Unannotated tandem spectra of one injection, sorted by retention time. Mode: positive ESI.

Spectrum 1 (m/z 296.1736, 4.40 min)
285.1639:100 124.0801:95 125.0873:43 211.1262:38 136.0798:38 110.0643:38 164.0748:33 225.1407:25 283.1468:24 212.1329:23

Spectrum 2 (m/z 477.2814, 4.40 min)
405.2475:100 406.2502:20 353.1144:5 355.1304:3 354.1252:3 180.1076:3 419.2630:3 407.2512:3 315.1396:2 343.1648:2

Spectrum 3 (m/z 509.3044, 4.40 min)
384.2774:100 180.1064:68 126.0274:50 255.1718:31 330.1761:26 343.1671:26 259.1933:26 144.0867:25 198.0891:25 507.3131:24

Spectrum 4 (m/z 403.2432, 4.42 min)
331.2115:100 332.2159:16 333.2151:2 273.1694:2 283.0995:1

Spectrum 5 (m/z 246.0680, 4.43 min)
228.0509:100 182.0629:15 229.0524:12 194.0639:8 166.0692:5 167.0772:5 184.0781:4 183.0676:4 230.0484:3 159.0307:3

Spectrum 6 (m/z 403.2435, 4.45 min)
331.2118:100 332.2155:17 333.2190:2 273.1700:2

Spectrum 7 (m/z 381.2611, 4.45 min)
131.0746:100 103.0805:29 231.1434:13 119.0897:13 213.1304:10 185.1359:8 379.2617:8 121.1045:8 59.0565:6 177.0589:6

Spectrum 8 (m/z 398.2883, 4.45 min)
131.0739:100 103.0789:23 331.2126:23 344.2628:5 132.0774:5 175.1349:5 361.2856:4 189.1157:4 133.1051:4 117.0943:4

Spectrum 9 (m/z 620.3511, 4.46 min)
466.2354:100 206.1209:65 454.2719:54 467.2418:53 277.1942:51 472.2823:43 468.2488:35 591.3195:34 373.1783:34 540.0059:19

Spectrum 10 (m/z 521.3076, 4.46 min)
449.2730:100 450.2770:23 396.2751:10 126.0273:8 378.1556:7 451.2776:6 159.1228:5 86.1021:5 301.1555:5 193.0899:4

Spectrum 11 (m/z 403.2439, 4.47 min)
331.2117:100 332.2149:16 333.2171:2 273.1709:2

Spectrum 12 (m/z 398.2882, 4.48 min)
131.0743:100 331.2115:26 103.0805:17 132.0776:8 117.0951:6 189.1154:3 85.0690:3 175.1372:3 104.0833:2 59.0561:2

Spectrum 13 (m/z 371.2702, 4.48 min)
353.2498:100 159.1203:51 147.1205:47 145.1048:42 211.1511:40 355.2625:37 247.1729:31 157.1051:31 107.0899:26 199.1530:24

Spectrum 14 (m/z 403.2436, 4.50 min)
331.2120:100 332.2154:17 333.2183:2 273.1702:2

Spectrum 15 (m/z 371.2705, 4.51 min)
355.2656:100 353.2502:90 211.1524:77 247.1730:72 145.1052:60 119.0893:56 157.1051:54 133.1053:52 185.1374:48 147.1215:48

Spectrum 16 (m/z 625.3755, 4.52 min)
622.0301:100 466.2354:35 623.0325:25 373.1785:18 374.1822:18 465.2243:14 468.2492:14 467.2390:14 540.0063:11 591.3184:11

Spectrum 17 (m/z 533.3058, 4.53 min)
408.2770:100 126.0258:56 247.1736:41 409.2807:32 144.1059:25 407.2917:23 85.0334:21 372.1843:15 229.1624:12 211.1517:10

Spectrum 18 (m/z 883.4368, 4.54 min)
617.2509:100 439.1880:59 323.0947:59 618.2536:38 315.1371:23 422.1612:18 440.1909:18 589.2557:18 493.1981:14 324.0977:13

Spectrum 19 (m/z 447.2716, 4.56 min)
375.2379:100 376.2419:18 287.2032:6 145.1050:4 253.1978:4 395.2950:4 124.0810:4 159.1216:3 377.2436:3 232.0669:3

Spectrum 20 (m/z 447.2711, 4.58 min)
375.2374:100 376.2420:24 253.1976:5 271.2094:4 145.1041:4 147.1208:3 140.1109:3 124.0793:3 159.1203:2 377.2440:2

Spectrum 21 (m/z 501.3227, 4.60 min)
245.1684:100 273.1628:52 217.1737:47 98.1014:28 246.1716:17 116.0748:17 134.1001:16 229.1573:11 132.0848:10 274.1654:9

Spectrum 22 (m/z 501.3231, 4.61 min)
245.1677:100 217.1735:56 273.1620:48 98.1011:36 116.0752:19 246.1700:19 134.1019:16 86.1016:11 132.0839:10 229.1586:10

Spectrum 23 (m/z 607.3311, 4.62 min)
180.1059:100 303.1728:66 304.1761:15 197.0849:14 317.1521:13 181.1094:11 124.0797:6 482.2318:6 357.2829:6 315.1377:5

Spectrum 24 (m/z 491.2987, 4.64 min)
419.2634:100 420.2687:25 149.1011:4 209.1345:4 133.1040:3 421.2707:3 333.2258:3 361.2253:3 369.1963:2 287.1646:2

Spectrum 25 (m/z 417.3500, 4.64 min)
345.1909:100 381.3178:30 273.1723:28 145.1049:20 147.1212:18 273.2231:18 159.1217:18 399.3292:17 346.1954:16 173.1367:15

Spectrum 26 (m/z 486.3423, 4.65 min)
359.1624:100 331.1676:36 360.1663:31 131.0745:13 332.1712:10 271.1467:9 419.2633:8 299.1434:6 361.1701:6 152.0746:5

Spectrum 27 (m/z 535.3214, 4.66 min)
410.2928:100 249.1885:42 126.0262:42 411.2957:27 409.3093:15 144.1060:15 85.0335:13 121.1050:10 351.2184:9 231.1772:9

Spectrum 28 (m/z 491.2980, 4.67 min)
419.2638:100 367.1316:78 368.1375:42 420.2673:25 149.1006:12 369.1428:11 377.2856:9 109.1055:7 395.2951:7 175.1156:6

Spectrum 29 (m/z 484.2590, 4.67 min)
359.1625:100 358.1549:37 331.1674:29 360.1648:22 371.2610:17 299.1427:12 330.1593:10 271.1457:9 126.0257:7 131.0740:7

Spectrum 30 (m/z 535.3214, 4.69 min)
410.2923:100 463.2897:88 126.0263:45 249.1879:36 411.2968:22 464.2920:19 144.1058:19 121.1050:17 409.3090:17 85.0338:13

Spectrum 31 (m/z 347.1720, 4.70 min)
241.1006:100 255.1167:86 283.1108:81 180.1066:39 275.2043:33 147.1218:25 161.1364:23 227.1199:23 293.2106:23 213.1057:19

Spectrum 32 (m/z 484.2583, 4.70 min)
359.1623:100 371.2609:75 358.1548:57 331.1673:27 353.2508:27 360.1643:22 299.1416:16 330.1603:11 271.1472:10 372.2639:9

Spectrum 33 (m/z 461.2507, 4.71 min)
389.2161:100 130.0549:23 390.2206:18 334.1353:15 403.2327:13 84.0490:12 145.1056:12 331.2061:12 148.0623:12 223.1494:12

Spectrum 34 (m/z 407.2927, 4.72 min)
353.2510:100 371.2607:77 213.1670:58 325.2542:55 199.1507:42 145.1054:38 227.1447:36 335.2396:34 147.1203:34 157.1061:31

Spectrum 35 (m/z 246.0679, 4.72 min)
202.0357:100 158.0639:65 228.0504:56 203.0421:53 204.0509:46 169.0551:38 182.0532:34 160.0791:29 175.0482:27 134.0489:23

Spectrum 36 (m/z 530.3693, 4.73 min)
397.3125:100 415.3228:85 379.3025:30 398.3161:24 131.0739:20 416.3293:20 269.1935:16 271.2084:14 143.1099:14 297.2241:12

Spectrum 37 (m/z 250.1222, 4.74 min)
182.0532:100 134.0504:41 165.0263:16 152.0611:7 194.0524:6 183.0556:6 109.0563:3 135.0542:3 167.0269:3 107.0386:2

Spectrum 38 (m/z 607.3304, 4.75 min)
180.1057:100 303.1729:49 484.2458:11 182.0848:10 482.2312:9 181.1092:8 304.1764:7 287.1425:5 124.0798:5 164.0742:5

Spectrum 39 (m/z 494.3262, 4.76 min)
312.1995:100 397.2754:64 330.2104:52 313.1852:42 287.1689:31 258.1878:29 245.1558:25 376.2160:22 134.0648:21 180.1055:17

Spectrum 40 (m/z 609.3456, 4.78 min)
180.1057:100 303.1732:38 484.2457:13 181.1090:10 182.0847:9 304.1759:7 124.0805:6 164.0748:4 485.2513:4 317.1527:4

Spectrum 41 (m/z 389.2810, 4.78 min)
355.2652:100 353.2499:42 371.2620:38 147.1208:32 159.1209:27 107.0904:25 145.1050:25 213.1666:23 199.1515:21 135.1212:21

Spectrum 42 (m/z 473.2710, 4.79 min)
357.2809:100 358.2848:34 339.2695:17 355.2650:12 301.1552:11 403.2325:9 149.1008:9 109.1054:7 197.1355:7 145.1033:7

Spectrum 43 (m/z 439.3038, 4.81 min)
131.0746:100 123.0482:61 277.1830:51 85.0336:27 103.0796:16 379.2142:15 249.1878:13 278.1860:13 419.2484:12 163.0791:9

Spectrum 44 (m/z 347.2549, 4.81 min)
293.2140:100 275.2032:56 109.1055:38 145.1057:27 121.1050:27 95.0895:26 133.1052:22 265.2162:22 147.1202:22 81.0748:21

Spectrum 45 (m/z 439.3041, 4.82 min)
131.0746:100 123.0487:29 103.0800:25 277.1832:21 85.0330:14 249.1890:7 132.0779:7 117.0950:5 163.0802:5 278.1859:5

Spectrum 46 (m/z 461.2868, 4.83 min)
389.2537:100 390.2567:21 391.2575:3 331.2115:2

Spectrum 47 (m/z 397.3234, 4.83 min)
379.3031:100 159.1207:68 145.1053:61 109.1053:55 271.2081:45 285.2237:39 157.1057:38 253.1982:38 147.1212:37 199.1520:34

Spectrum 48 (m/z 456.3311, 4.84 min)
131.0745:100 389.2536:63 103.0800:15 132.0778:6 117.0953:6 189.1147:5 175.1369:3 351.1913:2 369.1971:2 85.0705:2

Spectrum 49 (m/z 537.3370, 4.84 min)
412.3081:100 126.0260:40 413.3120:31 287.2236:26 85.0335:21 411.3239:19 358.2077:15 144.1062:14 325.2399:12 353.2369:9

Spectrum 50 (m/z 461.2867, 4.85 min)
389.2536:100 390.2567:21 391.2589:3 331.2108:2

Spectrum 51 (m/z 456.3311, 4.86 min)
131.0744:100 389.2532:66 103.0798:19 132.0772:7 117.0947:5 189.1153:5 175.1373:3 59.0563:2 85.0701:2 331.2090:2

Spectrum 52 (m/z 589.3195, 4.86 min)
464.2203:100 465.2267:89 466.2329:41 421.2383:18 348.2096:18 406.2143:15 392.1991:11 467.2375:8 346.1946:8 299.1416:7

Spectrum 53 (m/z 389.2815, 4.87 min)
353.2501:100 371.2602:69 335.2401:50 227.1472:29 159.1211:28 354.2544:25 157.1054:24 199.1525:23 145.1055:22 147.1211:19

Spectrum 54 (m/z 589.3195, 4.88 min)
464.2203:100 465.2263:91 466.2341:70 348.2094:20 421.2381:20 406.2144:18 467.2383:16 299.1424:14 392.1999:13 346.1942:10

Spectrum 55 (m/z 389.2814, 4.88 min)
353.2500:100 371.2608:59 355.2656:57 335.2387:49 159.1211:44 227.1463:34 145.1043:31 147.1211:31 133.1053:29 199.1517:28

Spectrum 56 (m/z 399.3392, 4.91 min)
381.3176:100 213.1674:39 145.1054:33 382.3223:27 159.1202:27 109.1058:21 227.1831:20 255.2146:20 107.0899:19 171.1201:18

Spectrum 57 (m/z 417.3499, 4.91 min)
381.3176:100 399.3275:56 213.1669:32 145.1057:32 159.1202:29 255.2136:26 382.3209:26 227.1829:22 109.1063:20 147.1210:19

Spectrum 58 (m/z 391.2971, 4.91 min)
355.2664:100 147.1211:60 161.1367:55 133.1051:52 159.1212:45 261.1879:38 119.0901:36 207.1414:35 247.1730:33 107.0900:33

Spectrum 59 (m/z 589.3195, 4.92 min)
466.2350:100 464.2200:64 465.2262:57 343.1676:45 467.2374:26 299.1416:22 421.2379:13 348.2090:13 406.2137:12 344.1726:11

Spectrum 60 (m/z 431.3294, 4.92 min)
413.3057:100 381.3170:71 399.3289:53 213.1674:46 159.1208:44 145.1050:43 227.1820:42 429.3038:40 157.1050:39 173.1359:36

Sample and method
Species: Mus musculus
Acquired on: impact
Infection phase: post
Material: feces
Treatment: Trypanosoma cruzi infection (CL+Luc)
Time: day 21 post-infection
Health: Chagas disease (infected)
Extract: 50% methanol
Method: LC-MS C18 positive ESI, maXis Impact
Latitude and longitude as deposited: 32.84 N, 117.26 W
Accession: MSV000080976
